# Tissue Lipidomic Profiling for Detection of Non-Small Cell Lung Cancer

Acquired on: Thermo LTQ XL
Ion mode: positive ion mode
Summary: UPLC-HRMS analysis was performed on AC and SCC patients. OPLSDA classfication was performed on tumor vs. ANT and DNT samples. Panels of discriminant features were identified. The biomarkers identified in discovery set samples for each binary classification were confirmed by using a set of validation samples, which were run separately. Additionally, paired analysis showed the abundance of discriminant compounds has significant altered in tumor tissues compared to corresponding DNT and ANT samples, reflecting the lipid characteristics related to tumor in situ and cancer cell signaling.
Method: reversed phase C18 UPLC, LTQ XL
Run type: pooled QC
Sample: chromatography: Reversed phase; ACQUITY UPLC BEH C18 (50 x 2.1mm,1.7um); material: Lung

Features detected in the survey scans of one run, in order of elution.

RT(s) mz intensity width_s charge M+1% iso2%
34 189.364 1.4e4 57 - - -
34 189.346 1.3e4 63 - - -
34 189.343 1.3e4 63 - - -
34 189.336 1.3e4 49 - - -
34 189.358 1.2e4 56 - - -
39 315.648 1.4e4 32 - - -
39 104.070 1.4e4 42 - - -
39 130.086 1.3e4 63 - - -
39 189.340 1.3e4 49 - - -
39 189.350 1.3e4 34 - - -
45 149.063 1.1e4 27 - - -
52 792.628 7.1e3 44 - - -
52 1034.574 6.7e3 40 - - -
52 198.241 6.6e3 44 - - -
52 189.333 5.7e3 62 - - -
60 412.376 1.3e4 37 - - -
66 388.392 1.1e4 37 - - -
74 189.368 4.9e3 40 - - -
80 1034.813 5.3e3 79 - - -
98 816.572 1.4e4 35 - - -
106 413.265 1.3e4 35 - - -
106 1317.469 7.9e3 64 - - -
106 137.045 4.5e3 115 - - -
106 840.574 2.7e3 61 - - -
124 175.163 4.5e3 203 - - -
124 146.117 3.3e3 61 - - -
133 265.008 4.9e3 185 - - -
133 504.380 4.9e3 194 - - -
133 255.944 4.9e3 150 - - -
133 194.117 4.5e3 132 - - -
133 131.117 3.4e3 141 - - -
133 513.840 3.1e3 115 - - -
133 258.997 2.1e3 89 - - -
133 198.123 2.0e3 35 - - -
141 171.991 1.2e4 194 - - -
141 286.237 3.4e3 177 - - -
141 256.175 3.2e3 124 - - -
150 214.089 6.3e3 219 - - -
150 174.127 5.1e3 256 - - -
150 134.986 4.7e3 228 - - -
